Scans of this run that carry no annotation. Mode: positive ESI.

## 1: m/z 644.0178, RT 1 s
| m/z | rel. int. |
|---|---|
| 644.012 | 100 |
| 149.060 | 10 |
| 602.023 | 7 |
| 274.933 | 6 |
| 117.012 | 6 |
| 338.999 | 4 |
| 595.695 | 4 |
| 511.851 | 4 |
| 360.945 | 3 |
| 414.961 | 3 |
| 457.987 | 3 |
| 382.827 | 3 |

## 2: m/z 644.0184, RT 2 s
| m/z | rel. int. |
|---|---|
| 644.011 | 100 |
| 149.058 | 10 |
| 602.023 | 6 |
| 335.091 | 5 |
| 331.158 | 4 |
| 304.054 | 4 |
| 335.142 | 4 |
| 210.991 | 3 |
| 538.016 | 3 |
| 581.996 | 3 |
| 318.808 | 3 |
| 477.906 | 3 |
| 562.000 | 3 |
| 160.989 | 3 |

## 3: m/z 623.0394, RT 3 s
| m/z | rel. int. |
|---|---|
| 623.031 | 100 |
| 540.007 | 86 |
| 477.990 | 30 |
| 558.017 | 29 |
| 475.995 | 19 |
| 393.970 | 18 |
| 455.987 | 15 |
| 413.977 | 14 |
| 415.972 | 12 |
| 331.957 | 9 |
| 541.010 | 8 |
| 351.960 | 6 |
| 289.943 | 6 |
| 457.984 | 5 |
| 478.988 | 4 |
| 329.958 | 4 |
| 269.936 | 4 |

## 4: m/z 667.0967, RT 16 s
| m/z | rel. int. |
|---|---|
| 622.032 | 100 |
| 623.036 | 14 |
| 540.009 | 10 |
| 477.984 | 6 |
| 558.023 | 3 |
| 621.939 | 2 |

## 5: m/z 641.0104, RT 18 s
| m/z | rel. int. |
|---|---|
| 602.025 | 100 |
| 554.682 | 42 |
| 405.843 | 39 |
| 453.754 | 37 |
| 517.997 | 34 |
| 371.083 | 30 |

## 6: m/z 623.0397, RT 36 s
| m/z | rel. int. |
|---|---|
| 623.031 | 100 |
| 540.005 | 80 |
| 477.989 | 34 |
| 558.014 | 28 |
| 475.993 | 18 |
| 393.970 | 17 |
| 455.988 | 16 |
| 415.971 | 12 |
| 413.976 | 11 |
| 331.953 | 10 |
| 541.009 | 10 |
| 351.960 | 6 |
| 289.944 | 6 |
| 353.954 | 5 |
| 457.983 | 4 |
| 478.991 | 4 |
| 269.936 | 4 |
| 287.947 | 4 |
| 395.966 | 4 |
| 125.990 | 4 |

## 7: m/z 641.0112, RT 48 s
| m/z | rel. int. |
|---|---|
| 602.012 | 100 |
| 168.003 | 49 |
| 593.427 | 41 |
| 144.985 | 33 |
| 470.800 | 30 |
| 503.231 | 28 |

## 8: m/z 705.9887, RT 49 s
| m/z | rel. int. |
|---|---|
| 602.023 | 100 |
| 690.005 | 34 |
| 582.014 | 22 |
| 688.015 | 17 |
| 691.008 | 15 |
| 540.010 | 11 |
| 603.030 | 10 |
| 520.006 | 9 |
| 622.032 | 9 |
| 669.992 | 8 |
| 692.007 | 8 |
| 677.986 | 8 |
| 686.004 | 7 |
| 583.022 | 7 |
| 644.017 | 7 |
| 668.004 | 6 |
| 362.892 | 5 |
| 685.957 | 5 |
| 541.004 | 5 |
| 659.998 | 5 |
| 621.994 | 4 |
| 687.099 | 4 |
| 541.266 | 4 |
| 608.991 | 4 |
| 537.989 | 3 |
| 604.028 | 3 |
| 689.029 | 3 |
| 251.235 | 3 |

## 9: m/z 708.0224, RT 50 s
| m/z | rel. int. |
|---|---|
| 602.023 | 100 |
| 705.988 | 49 |
| 708.016 | 42 |
| 582.016 | 25 |
| 690.004 | 18 |
| 540.004 | 17 |
| 603.030 | 14 |
| 688.009 | 14 |
| 520.001 | 11 |
| 691.011 | 11 |
| 562.017 | 9 |
| 685.995 | 5 |
| 670.020 | 5 |
| 622.025 | 5 |
| 692.011 | 4 |
| 667.998 | 4 |
| 688.995 | 4 |
| 542.016 | 4 |
| 603.995 | 3 |
| 583.024 | 3 |
| 455.985 | 3 |
| 541.010 | 3 |
| 677.982 | 3 |
| 680.017 | 3 |
| 647.998 | 3 |
| 393.982 | 3 |
| 649.990 | 3 |
| 599.987 | 3 |

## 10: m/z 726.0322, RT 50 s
| m/z | rel. int. |
|---|---|
| 602.023 | 100 |
| 708.011 | 76 |
| 690.003 | 52 |
| 705.986 | 50 |
| 582.007 | 26 |
| 709.014 | 21 |
| 623.032 | 13 |
| 710.013 | 12 |
| 622.027 | 12 |
| 669.996 | 11 |
| 691.026 | 9 |
| 689.003 | 9 |
| 657.956 | 8 |
| 570.739 | 8 |
| 602.940 | 7 |
| 685.957 | 7 |
| 603.011 | 7 |
| 542.018 | 7 |
| 639.992 | 7 |
| 562.039 | 7 |
| 692.019 | 7 |
| 620.006 | 7 |
| 518.013 | 7 |
| 539.997 | 7 |
| 688.039 | 6 |
| 630.882 | 6 |
| 660.000 | 6 |
| 690.078 | 6 |

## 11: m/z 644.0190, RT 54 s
| m/z | rel. int. |
|---|---|
| 644.011 | 100 |
| 226.952 | 20 |
| 158.964 | 8 |
| 242.923 | 6 |
| 430.911 | 5 |
| 304.892 | 4 |
| 378.891 | 3 |
| 174.938 | 3 |
| 362.927 | 3 |
| 289.926 | 2 |
| 306.892 | 2 |
| 305.905 | 2 |
| 144.937 | 2 |
| 264.961 | 2 |
| 216.930 | 2 |
| 431.927 | 1 |
| 244.929 | 1 |
| 492.142 | 1 |
| 230.930 | 1 |
| 274.871 | 1 |
| 122.927 | 1 |
| 273.950 | 1 |
| 631.791 | 1 |
| 424.908 | 1 |
| 288.914 | 1 |
| 380.918 | 1 |
| 233.054 | 1 |
| 310.910 | 1 |

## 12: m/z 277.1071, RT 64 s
| m/z | rel. int. |
|---|---|
| 262.931 | 100 |
| 244.925 | 26 |
| 226.908 | 11 |
| 208.900 | 11 |
| 263.930 | 9 |
| 182.946 | 8 |
| 277.108 | 8 |
| 236.110 | 8 |
| 117.072 | 7 |
| 245.930 | 7 |
| 248.904 | 7 |
| 195.944 | 6 |
| 237.945 | 6 |
| 232.995 | 6 |
| 159.036 | 5 |
| 238.937 | 5 |
| 208.115 | 5 |
| 249.099 | 5 |

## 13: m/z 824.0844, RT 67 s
| m/z | rel. int. |
|---|---|
| 644.011 | 100 |
| 203.053 | 51 |
| 645.012 | 12 |
| 622.017 | 3 |
| 646.004 | 3 |
| 421.039 | 2 |
| 586.828 | 2 |
| 445.822 | 2 |
| 643.915 | 2 |

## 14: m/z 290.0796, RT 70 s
| m/z | rel. int. |
|---|---|
| 200.044 | 100 |
| 191.037 | 98 |
| 219.016 | 88 |
| 161.028 | 65 |
| 158.999 | 59 |
| 170.036 | 58 |
| 201.052 | 57 |
| 177.008 | 56 |
| 127.039 | 52 |
| 155.026 | 49 |
| 237.028 | 34 |
| 202.060 | 33 |
| 192.044 | 31 |
| 170.995 | 28 |
| 146.023 | 26 |
| 201.004 | 26 |
| 140.024 | 26 |
| 239.042 | 26 |
| 221.035 | 25 |
| 189.003 | 24 |
| 149.028 | 24 |
| 257.057 | 22 |
| 128.985 | 21 |
| 182.033 | 20 |
| 109.028 | 20 |
| 179.039 | 19 |
| 164.032 | 19 |
| 143.012 | 19 |

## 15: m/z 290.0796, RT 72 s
| m/z | rel. int. |
|---|---|
| 200.044 | 100 |
| 191.040 | 65 |
| 127.040 | 50 |
| 155.029 | 32 |
| 201.052 | 27 |
| 219.022 | 21 |
| 97.028 | 20 |
| 170.036 | 19 |
| 161.026 | 19 |
| 164.033 | 19 |
| 182.034 | 17 |
| 237.029 | 16 |
| 146.021 | 16 |
| 209.053 | 16 |
| 152.023 | 14 |
| 98.977 | 14 |
| 123.045 | 14 |
| 171.040 | 12 |
| 140.020 | 11 |
| 156.035 | 10 |
| 158.994 | 10 |
| 207.018 | 10 |
| 119.016 | 10 |
| 99.041 | 10 |
| 167.027 | 10 |
| 170.995 | 10 |
| 109.030 | 9 |
| 200.999 | 8 |

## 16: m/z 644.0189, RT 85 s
| m/z | rel. int. |
|---|---|
| 149.059 | 100 |
| 258.073 | 55 |
| 219.022 | 51 |
| 278.916 | 45 |
| 498.718 | 40 |
| 283.893 | 39 |
| 444.951 | 39 |
| 602.085 | 32 |
| 349.948 | 32 |
| 383.948 | 31 |
| 315.126 | 31 |
| 319.856 | 30 |
| 339.990 | 30 |

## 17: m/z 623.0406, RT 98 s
| m/z | rel. int. |
|---|---|
| 540.005 | 100 |
| 477.989 | 42 |
| 558.016 | 34 |
| 393.970 | 27 |
| 475.994 | 25 |
| 455.987 | 23 |
| 413.977 | 19 |
| 331.955 | 15 |
| 415.972 | 14 |
| 351.960 | 11 |
| 541.006 | 9 |
| 289.942 | 9 |
| 291.938 | 7 |
| 457.984 | 6 |
| 395.964 | 6 |
| 290.927 | 5 |
| 125.991 | 5 |
| 353.958 | 5 |
| 478.988 | 5 |
| 269.936 | 5 |
| 245.939 | 5 |
| 349.967 | 5 |
| 373.964 | 4 |
| 333.952 | 4 |
| 559.019 | 4 |
| 287.946 | 4 |
| 411.987 | 4 |
| 309.953 | 4 |

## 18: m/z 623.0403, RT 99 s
| m/z | rel. int. |
|---|---|
| 623.031 | 100 |
| 540.006 | 89 |
| 477.989 | 37 |
| 558.016 | 31 |
| 393.970 | 20 |
| 475.992 | 19 |
| 455.986 | 18 |
| 413.976 | 14 |
| 415.972 | 13 |
| 331.953 | 12 |
| 541.008 | 11 |
| 351.961 | 8 |
| 289.942 | 7 |
| 457.983 | 5 |
| 478.986 | 4 |
| 353.955 | 4 |
| 287.949 | 4 |
| 373.963 | 4 |
| 329.957 | 4 |
| 311.947 | 4 |
| 395.965 | 4 |
| 333.949 | 4 |
| 269.936 | 4 |
| 291.937 | 4 |

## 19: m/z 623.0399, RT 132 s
| m/z | rel. int. |
|---|---|
| 623.032 | 100 |
| 540.006 | 96 |
| 477.989 | 36 |
| 558.017 | 33 |
| 475.993 | 25 |
| 393.971 | 22 |
| 455.989 | 19 |
| 415.973 | 16 |
| 413.978 | 16 |
| 331.954 | 12 |
| 541.009 | 10 |
| 351.962 | 9 |
| 289.942 | 7 |
| 395.968 | 7 |
| 457.982 | 6 |
| 353.956 | 6 |
| 373.964 | 5 |
| 291.938 | 5 |
| 290.928 | 5 |
| 478.991 | 5 |
| 274.933 | 4 |
| 333.949 | 4 |
| 287.948 | 4 |
| 311.946 | 4 |
| 309.952 | 4 |
| 411.980 | 4 |
| 391.976 | 4 |
| 269.938 | 3 |

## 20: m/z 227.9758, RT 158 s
| m/z | rel. int. |
|---|---|
| 202.965 | 100 |
| 184.956 | 56 |
| 166.947 | 36 |
| 132.939 | 26 |
| 186.936 | 24 |
| 204.945 | 22 |
| 194.942 | 21 |
| 212.951 | 14 |
| 203.942 | 11 |
| 202.934 | 9 |
| 132.920 | 8 |
| 148.938 | 8 |
| 142.097 | 8 |
| 215.943 | 8 |
| 222.950 | 8 |
| 170.940 | 7 |
| 214.954 | 7 |
| 158.931 | 7 |
| 151.040 | 6 |
| 176.929 | 6 |
| 160.951 | 6 |
| 166.986 | 5 |
| 192.960 | 5 |
| 184.200 | 5 |
| 185.956 | 5 |
| 95.049 | 5 |
| 203.966 | 5 |
| 183.959 | 5 |

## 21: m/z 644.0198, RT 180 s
| m/z | rel. int. |
|---|---|
| 644.013 | 100 |
| 149.058 | 12 |
| 602.030 | 5 |
| 582.020 | 5 |
| 309.982 | 4 |
| 516.814 | 4 |
| 336.923 | 3 |
| 314.891 | 3 |
| 394.037 | 3 |
| 582.780 | 3 |

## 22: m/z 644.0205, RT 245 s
| m/z | rel. int. |
|---|---|
| 644.014 | 100 |
| 149.059 | 10 |
| 602.032 | 7 |
| 235.083 | 4 |
| 440.911 | 3 |
| 521.972 | 3 |
| 130.006 | 3 |
| 419.813 | 3 |
| 536.679 | 3 |
| 459.900 | 3 |

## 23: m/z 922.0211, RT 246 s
| m/z | rel. int. |
|---|---|
| 922.012 | 100 |
| 644.007 | 15 |
| 317.044 | 7 |
| 717.745 | 7 |
| 161.025 | 6 |
| 645.587 | 6 |
| 677.971 | 5 |
| 565.958 | 5 |
| 428.783 | 5 |
| 631.841 | 5 |
| 708.736 | 4 |
| 815.925 | 4 |

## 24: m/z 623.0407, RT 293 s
| m/z | rel. int. |
|---|---|
| 623.033 | 100 |
| 540.007 | 91 |
| 477.989 | 37 |
| 558.018 | 31 |
| 393.971 | 23 |
| 475.994 | 23 |
| 455.988 | 19 |
| 413.977 | 15 |
| 541.008 | 13 |
| 415.974 | 12 |
| 331.955 | 10 |
| 351.960 | 9 |
| 289.943 | 7 |
| 353.958 | 5 |
| 269.937 | 5 |
| 478.988 | 5 |
| 457.987 | 5 |
| 373.965 | 4 |
| 291.940 | 4 |
| 329.959 | 4 |
| 245.938 | 4 |
| 559.023 | 4 |
| 290.929 | 4 |
| 352.942 | 4 |
| 309.951 | 4 |
| 247.933 | 4 |

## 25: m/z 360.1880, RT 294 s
| m/z | rel. int. |
|---|---|
| 105.034 | 100 |
| 163.075 | 64 |
| 149.059 | 18 |
| 164.078 | 9 |
| 104.881 | 9 |
| 202.852 | 9 |
| 332.208 | 8 |
| 344.894 | 8 |
| 107.045 | 7 |
| 106.028 | 6 |
| 174.016 | 6 |
| 252.993 | 6 |
| 261.884 | 6 |
| 264.013 | 5 |

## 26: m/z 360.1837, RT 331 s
| m/z | rel. int. |
|---|---|
| 163.075 | 100 |
| 105.036 | 52 |
| 149.059 | 22 |
| 149.135 | 8 |
| 287.960 | 8 |
| 267.850 | 7 |
| 342.239 | 7 |
| 164.080 | 7 |
| 280.900 | 5 |
| 332.233 | 5 |

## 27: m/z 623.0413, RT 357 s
| m/z | rel. int. |
|---|---|
| 540.006 | 100 |
| 477.989 | 42 |
| 558.017 | 33 |
| 393.973 | 25 |
| 455.989 | 22 |
| 475.995 | 22 |
| 415.974 | 16 |
| 413.978 | 16 |
| 331.954 | 13 |
| 541.009 | 12 |
| 269.939 | 8 |
| 289.945 | 8 |
| 351.962 | 8 |
| 457.986 | 6 |
| 353.957 | 6 |
| 290.929 | 6 |
| 287.950 | 5 |
| 373.967 | 5 |
| 329.960 | 4 |
| 559.025 | 4 |
| 395.971 | 4 |
| 125.992 | 4 |
| 333.948 | 4 |
| 291.940 | 4 |
| 292.922 | 4 |
| 478.987 | 4 |
| 274.933 | 4 |
| 391.978 | 4 |

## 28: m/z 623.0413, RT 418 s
| m/z | rel. int. |
|---|---|
| 623.032 | 100 |
| 540.006 | 88 |
| 477.989 | 35 |
| 558.016 | 30 |
| 475.994 | 25 |
| 393.970 | 23 |
| 455.987 | 17 |
| 415.974 | 15 |
| 413.978 | 15 |
| 331.954 | 12 |
| 541.008 | 11 |
| 289.944 | 8 |
| 351.960 | 7 |
| 457.983 | 6 |
| 269.936 | 6 |
| 329.957 | 5 |
| 373.965 | 5 |
| 353.957 | 5 |
| 478.988 | 5 |
| 290.929 | 4 |
| 333.952 | 4 |
| 287.949 | 4 |

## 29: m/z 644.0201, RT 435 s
| m/z | rel. int. |
|---|---|
| 149.050 | 100 |
| 498.388 | 87 |
| 397.831 | 84 |
| 458.854 | 64 |
| 384.932 | 60 |
| 563.004 | 49 |
| 540.778 | 46 |
| 385.767 | 45 |

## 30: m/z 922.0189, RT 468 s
| m/z | rel. int. |
|---|---|
| 922.010 | 100 |
| 622.039 | 10 |
| 325.116 | 8 |
| 265.091 | 6 |
| 766.625 | 5 |
| 510.374 | 5 |
| 197.084 | 5 |
| 842.217 | 5 |
| 562.686 | 5 |
| 164.922 | 4 |
| 728.375 | 4 |
| 823.726 | 4 |
| 698.633 | 4 |
| 837.465 | 4 |

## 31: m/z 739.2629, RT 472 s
| m/z | rel. int. |
|---|---|
| 153.075 | 100 |
| 211.062 | 23 |
| 135.064 | 14 |
| 255.049 | 13 |
| 233.062 | 10 |
| 273.073 | 8 |
| 265.100 | 8 |
| 381.015 | 7 |
| 520.003 | 7 |
| 588.037 | 7 |
| 98.032 | 7 |
| 622.013 | 7 |
| 133.082 | 7 |
| 554.049 | 7 |
| 133.031 | 7 |
| 136.072 | 7 |
| 305.083 | 7 |
| 389.219 | 7 |
| 405.108 | 7 |
| 97.032 | 6 |
| 613.040 | 6 |
| 397.712 | 6 |
| 371.985 | 6 |
| 503.856 | 6 |
| 398.099 | 6 |
| 157.052 | 6 |
| 269.077 | 6 |
| 413.145 | 6 |

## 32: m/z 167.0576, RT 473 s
| m/z | rel. int. |
|---|---|
| 151.026 | 100 |
| 133.013 | 83 |
| 152.024 | 42 |
| 134.012 | 23 |
| 151.053 | 19 |
| 167.056 | 18 |
| 153.025 | 12 |
| 157.000 | 12 |
| 118.995 | 10 |
| 159.002 | 9 |
| 135.011 | 8 |
| 107.040 | 8 |
| 149.047 | 8 |
| 103.003 | 8 |
| 115.001 | 8 |

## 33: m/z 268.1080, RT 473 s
| m/z | rel. int. |
|---|---|
| 178.071 | 100 |
| 222.099 | 65 |
| 153.040 | 22 |
| 159.974 | 10 |
| 179.051 | 9 |
| 215.900 | 9 |
| 238.042 | 8 |
| 238.937 | 7 |
| 260.977 | 7 |
| 128.958 | 7 |
| 135.101 | 7 |
| 168.100 | 7 |
| 227.031 | 6 |
| 122.088 | 6 |
| 223.101 | 6 |
| 226.988 | 6 |
| 233.061 | 6 |
| 181.055 | 6 |
| 238.098 | 6 |
| 224.106 | 6 |
| 196.052 | 6 |
| 221.974 | 6 |
| 194.914 | 6 |
| 160.004 | 6 |
| 183.981 | 6 |
| 165.022 | 6 |
| 199.137 | 6 |
| 252.952 | 6 |

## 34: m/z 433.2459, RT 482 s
| m/z | rel. int. |
|---|---|
| 388.188 | 100 |
| 387.193 | 95 |
| 433.243 | 59 |
| 222.150 | 38 |
| 233.070 | 26 |
| 389.179 | 19 |
| 249.161 | 18 |
| 199.090 | 16 |
| 164.102 | 11 |
| 257.135 | 11 |
| 96.992 | 11 |
| 221.166 | 11 |
| 112.071 | 10 |
| 140.069 | 10 |
| 211.976 | 10 |
| 391.192 | 9 |
| 121.024 | 9 |
| 259.092 | 8 |
| 268.152 | 8 |
| 330.142 | 8 |
| 247.023 | 8 |
| 233.038 | 8 |
| 255.117 | 7 |
| 316.002 | 7 |
| 126.077 | 7 |
| 249.083 | 7 |
| 125.063 | 7 |
| 105.068 | 7 |

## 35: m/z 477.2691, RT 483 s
| m/z | rel. int. |
|---|---|
| 432.204 | 100 |
| 294.173 | 42 |
| 433.203 | 37 |
| 115.037 | 13 |
| 266.180 | 13 |
| 121.097 | 8 |
| 155.064 | 8 |
| 294.220 | 8 |
| 414.193 | 8 |
| 248.173 | 7 |
| 434.210 | 7 |
| 215.069 | 6 |
| 140.056 | 6 |
| 332.992 | 6 |
| 475.250 | 6 |
| 166.118 | 5 |
| 151.039 | 5 |
| 299.147 | 5 |
| 237.123 | 5 |
| 325.015 | 5 |
| 453.069 | 5 |
| 296.063 | 5 |
| 440.238 | 5 |
| 209.134 | 4 |
| 418.147 | 4 |
| 156.072 | 4 |
| 237.107 | 4 |
| 409.172 | 4 |

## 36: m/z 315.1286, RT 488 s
| m/z | rel. int. |
|---|---|
| 149.062 | 100 |
| 105.035 | 50 |
| 150.063 | 20 |
| 313.160 | 15 |
| 181.046 | 8 |
| 149.029 | 7 |
| 106.039 | 6 |
| 313.208 | 5 |
| 233.076 | 5 |
| 194.058 | 5 |
| 149.933 | 5 |
| 151.076 | 5 |
| 290.205 | 4 |
| 253.034 | 4 |
| 148.844 | 4 |
| 141.106 | 4 |
| 218.026 | 4 |
| 223.874 | 4 |
| 186.053 | 4 |
| 230.023 | 4 |
| 145.096 | 4 |
| 205.094 | 4 |
| 294.945 | 4 |
| 276.053 | 4 |
| 182.068 | 4 |
| 197.049 | 4 |
| 125.105 | 4 |
| 195.102 | 4 |

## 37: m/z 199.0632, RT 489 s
| m/z | rel. int. |
|---|---|
| 140.046 | 100 |
| 125.021 | 17 |
| 130.923 | 16 |
| 95.049 | 14 |
| 184.961 | 13 |
| 141.051 | 11 |
| 123.044 | 8 |
| 146.019 | 8 |
| 103.054 | 8 |
| 163.903 | 7 |
| 166.066 | 7 |
| 147.911 | 7 |
| 166.940 | 7 |
| 181.087 | 7 |
| 150.938 | 7 |
| 193.017 | 7 |
| 139.037 | 6 |
| 166.906 | 6 |
| 108.017 | 6 |
| 140.973 | 6 |
| 110.035 | 5 |
| 148.932 | 5 |

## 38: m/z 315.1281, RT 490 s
| m/z | rel. int. |
|---|---|
| 149.058 | 100 |
| 105.033 | 36 |
| 150.062 | 18 |
| 315.130 | 7 |
| 313.192 | 5 |
| 313.156 | 4 |
| 199.050 | 4 |
| 203.141 | 4 |
| 165.088 | 4 |
| 272.938 | 4 |
| 241.074 | 3 |
| 232.977 | 3 |
| 154.055 | 3 |
| 260.038 | 3 |
| 193.119 | 3 |
| 312.031 | 3 |
| 264.990 | 3 |
| 211.069 | 3 |
| 190.997 | 3 |
| 152.045 | 3 |
| 225.076 | 3 |
| 205.084 | 2 |
| 216.087 | 2 |
| 227.975 | 2 |
| 282.139 | 2 |
| 195.093 | 2 |

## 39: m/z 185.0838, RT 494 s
| m/z | rel. int. |
|---|---|
| 125.059 | 100 |
| 139.039 | 70 |
| 154.063 | 45 |
| 110.038 | 41 |
| 127.038 | 29 |
| 95.013 | 23 |
| 111.042 | 21 |
| 99.044 | 13 |
| 110.088 | 12 |
| 119.039 | 9 |
| 155.069 | 9 |
| 170.052 | 9 |
| 153.053 | 7 |
| 123.042 | 7 |
| 153.081 | 7 |
| 140.095 | 7 |
| 130.952 | 7 |
| 169.051 | 7 |
| 126.074 | 7 |
| 148.969 | 6 |
| 153.098 | 6 |
| 155.036 | 6 |
| 107.011 | 5 |
| 112.040 | 5 |
| 114.957 | 5 |

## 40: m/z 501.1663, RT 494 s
| m/z | rel. int. |
|---|---|
| 137.059 | 100 |
| 317.088 | 56 |
| 185.082 | 23 |
| 283.150 | 22 |
| 169.044 | 19 |
| 273.116 | 18 |
| 229.068 | 15 |
| 471.106 | 14 |
| 299.141 | 13 |
| 275.075 | 12 |
| 203.048 | 12 |
| 186.083 | 11 |
| 297.134 | 10 |
| 499.261 | 10 |
| 252.030 | 10 |
| 285.172 | 10 |
| 369.117 | 10 |
| 138.067 | 10 |
| 110.069 | 9 |
| 373.080 | 9 |
| 188.092 | 9 |
| 487.126 | 9 |
| 313.090 | 8 |
| 257.130 | 8 |
| 259.061 | 8 |
| 142.003 | 8 |
| 403.087 | 8 |
| 137.103 | 8 |

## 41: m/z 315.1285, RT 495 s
| m/z | rel. int. |
|---|---|
| 149.059 | 100 |
| 182.056 | 72 |
| 194.056 | 70 |
| 197.081 | 69 |
| 209.080 | 38 |
| 105.033 | 38 |
| 178.062 | 35 |
| 167.071 | 28 |
| 179.033 | 23 |
| 235.096 | 18 |
| 183.061 | 17 |
| 170.054 | 16 |
| 205.051 | 15 |
| 263.088 | 14 |
| 223.098 | 13 |
| 137.060 | 12 |
| 219.067 | 11 |
| 181.085 | 11 |
| 192.079 | 10 |
| 152.042 | 10 |
| 236.061 | 10 |
| 195.058 | 10 |
| 191.071 | 9 |
| 220.075 | 9 |
| 184.070 | 9 |
| 189.055 | 9 |
| 219.099 | 8 |
| 150.064 | 8 |

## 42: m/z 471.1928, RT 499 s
| m/z | rel. int. |
|---|---|
| 234.084 | 100 |
| 259.078 | 41 |
| 185.041 | 35 |
| 441.174 | 27 |
| 235.088 | 19 |
| 440.164 | 12 |
| 253.104 | 10 |
| 219.058 | 9 |
| 241.140 | 9 |
| 310.131 | 8 |
| 252.098 | 8 |
| 442.177 | 7 |
| 469.135 | 7 |
| 277.100 | 6 |
| 201.036 | 6 |
| 283.145 | 6 |
| 113.025 | 5 |
| 202.046 | 5 |
| 469.168 | 5 |
| 242.146 | 5 |
| 243.073 | 5 |
| 233.077 | 5 |
| 425.206 | 5 |
| 267.128 | 4 |
| 307.127 | 4 |
| 185.090 | 4 |
| 191.037 | 4 |
| 236.092 | 4 |

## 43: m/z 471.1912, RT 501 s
| m/z | rel. int. |
|---|---|
| 234.086 | 100 |
| 441.171 | 37 |
| 259.076 | 27 |
| 185.042 | 25 |
| 219.057 | 20 |
| 235.088 | 20 |
| 201.041 | 19 |
| 252.097 | 17 |
| 299.114 | 16 |
| 440.162 | 14 |
| 167.077 | 14 |
| 309.123 | 13 |
| 277.101 | 12 |
| 283.152 | 12 |
| 96.017 | 11 |
| 126.025 | 11 |
| 203.050 | 10 |
| 407.134 | 9 |
| 189.050 | 8 |
| 241.137 | 8 |
| 283.114 | 8 |
| 243.091 | 7 |
| 284.125 | 7 |
| 263.062 | 7 |
| 151.044 | 7 |
| 234.032 | 7 |
| 260.082 | 7 |
| 286.860 | 7 |

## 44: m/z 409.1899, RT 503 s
| m/z | rel. int. |
|---|---|
| 193.056 | 100 |
| 223.090 | 89 |
| 229.123 | 86 |
| 275.073 | 78 |
| 215.990 | 70 |
| 177.011 | 69 |
| 343.156 | 66 |
| 285.056 | 65 |
| 239.025 | 63 |
| 211.028 | 61 |
| 241.096 | 61 |
| 291.984 | 61 |
| 312.914 | 59 |
| 167.071 | 59 |
| 150.068 | 57 |
| 279.128 | 57 |
| 352.939 | 56 |
| 337.310 | 54 |
| 207.135 | 53 |
| 221.068 | 53 |
| 291.043 | 52 |
| 161.054 | 51 |
| 181.078 | 49 |
| 249.153 | 49 |
| 259.070 | 49 |
| 171.120 | 46 |
| 331.112 | 46 |
| 372.256 | 45 |

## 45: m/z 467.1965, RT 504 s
| m/z | rel. int. |
|---|---|
| 269.134 | 100 |
| 267.120 | 45 |
| 223.066 | 26 |
| 265.112 | 24 |
| 367.099 | 22 |
| 136.091 | 21 |
| 361.221 | 19 |
| 272.071 | 19 |
| 334.193 | 19 |
| 270.141 | 19 |
| 239.058 | 18 |
| 270.075 | 17 |
| 107.062 | 16 |
| 251.016 | 16 |
| 242.988 | 15 |
| 285.168 | 15 |
| 223.096 | 15 |
| 249.852 | 15 |
| 287.127 | 14 |
| 290.065 | 14 |
| 251.083 | 14 |
| 137.067 | 14 |
| 267.086 | 13 |
| 395.047 | 13 |
| 267.156 | 13 |
| 218.017 | 13 |
| 247.056 | 13 |
| 273.035 | 13 |

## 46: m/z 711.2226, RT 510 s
| m/z | rel. int. |
|---|---|
| 249.112 | 100 |
| 549.157 | 50 |
| 550.151 | 23 |
| 639.191 | 16 |
| 181.051 | 14 |
| 127.039 | 13 |
| 369.188 | 13 |
| 549.237 | 12 |
| 367.210 | 11 |
| 215.125 | 10 |
| 602.211 | 10 |
| 321.114 | 10 |
| 637.161 | 10 |
| 640.213 | 9 |
| 239.152 | 9 |
| 132.064 | 9 |
| 401.167 | 9 |
| 197.131 | 9 |
| 371.148 | 9 |
| 622.032 | 9 |
| 231.102 | 9 |
| 132.100 | 8 |
| 464.113 | 8 |
| 518.313 | 8 |
| 283.154 | 8 |
| 402.160 | 8 |
| 366.107 | 8 |
| 383.162 | 8 |

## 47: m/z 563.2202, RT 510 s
| m/z | rel. int. |
|---|---|
| 251.126 | 100 |
| 337.108 | 35 |
| 219.066 | 31 |
| 191.069 | 26 |
| 133.086 | 24 |
| 217.087 | 22 |
| 167.069 | 19 |
| 365.139 | 18 |
| 252.133 | 16 |
| 383.150 | 13 |
| 173.058 | 13 |
| 385.171 | 11 |
| 309.189 | 11 |
| 249.109 | 10 |
| 165.019 | 10 |
| 323.143 | 10 |
| 371.135 | 9 |
| 220.072 | 9 |
| 272.107 | 8 |
| 311.141 | 8 |
| 368.126 | 8 |
| 253.128 | 7 |
| 257.144 | 7 |
| 333.078 | 7 |
| 401.153 | 7 |
| 110.979 | 6 |
| 318.097 | 6 |
| 353.101 | 6 |

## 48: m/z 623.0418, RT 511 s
| m/z | rel. int. |
|---|---|
| 540.006 | 100 |
| 477.989 | 41 |
| 558.018 | 36 |
| 475.993 | 24 |
| 393.969 | 22 |
| 455.987 | 21 |
| 415.974 | 16 |
| 413.977 | 15 |
| 541.010 | 12 |
| 351.958 | 10 |
| 331.954 | 10 |
| 457.988 | 8 |
| 269.938 | 7 |
| 289.942 | 7 |
| 353.958 | 7 |
| 478.988 | 6 |
| 373.965 | 5 |
| 290.930 | 5 |
| 395.965 | 5 |
| 311.947 | 5 |
| 333.947 | 5 |
| 559.016 | 4 |

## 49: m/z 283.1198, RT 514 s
| m/z | rel. int. |
|---|---|
| 265.138 | 100 |
| 133.100 | 31 |
| 145.093 | 30 |
| 161.094 | 27 |
| 203.096 | 25 |
| 123.076 | 24 |
| 197.023 | 24 |
| 177.960 | 23 |
| 205.126 | 23 |
| 266.140 | 22 |
| 139.071 | 22 |
| 185.045 | 22 |
| 156.080 | 21 |
| 181.082 | 21 |
| 202.006 | 20 |
| 281.140 | 19 |
| 263.907 | 18 |
| 170.045 | 18 |
| 109.064 | 18 |
| 107.049 | 18 |
| 130.960 | 18 |
| 143.076 | 17 |
| 231.138 | 16 |
| 161.142 | 16 |
| 182.870 | 15 |
| 247.058 | 15 |
| 186.063 | 15 |
| 210.999 | 15 |

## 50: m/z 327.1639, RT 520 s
| m/z | rel. int. |
|---|---|
| 137.059 | 100 |
| 163.074 | 28 |
| 237.090 | 19 |
| 131.049 | 17 |
| 133.064 | 16 |
| 103.054 | 11 |
| 175.072 | 10 |
| 135.079 | 10 |
| 151.076 | 8 |
| 122.037 | 8 |
| 145.061 | 8 |
| 325.164 | 8 |
| 263.110 | 7 |
| 105.068 | 6 |
| 137.094 | 6 |
| 241.089 | 6 |
| 121.062 | 6 |
| 160.057 | 5 |
| 145.102 | 5 |
| 220.087 | 5 |
| 219.080 | 4 |
| 251.124 | 4 |
| 199.074 | 4 |
| 203.106 | 4 |
| 312.142 | 4 |
| 264.115 | 4 |
| 177.089 | 3 |
| 141.069 | 3 |

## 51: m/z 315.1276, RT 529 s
| m/z | rel. int. |
|---|---|
| 149.059 | 100 |
| 105.033 | 36 |
| 107.049 | 16 |
| 150.063 | 13 |
| 211.073 | 9 |
| 133.065 | 7 |
| 99.049 | 6 |
| 297.143 | 6 |
| 121.069 | 6 |
| 135.082 | 5 |
| 265.142 | 5 |
| 215.136 | 5 |
| 174.991 | 5 |
| 147.075 | 5 |
| 103.054 | 5 |
| 217.126 | 4 |
| 187.104 | 4 |
| 231.056 | 4 |
| 135.114 | 4 |
| 108.055 | 4 |
| 106.037 | 4 |
| 191.141 | 4 |
| 261.039 | 4 |
| 168.061 | 3 |
| 128.045 | 3 |
| 255.028 | 3 |
| 218.123 | 3 |
| 152.050 | 3 |

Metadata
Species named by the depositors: Colostethus panamansis
MS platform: maXis
Medium: R2A broth
Setting: ventral skin
Extract: ethyl acetate
Dataset: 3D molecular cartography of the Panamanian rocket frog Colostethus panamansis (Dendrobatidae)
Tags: Colostethus panamansis, 3D molecular cartography, skin-associated bacteria
Repository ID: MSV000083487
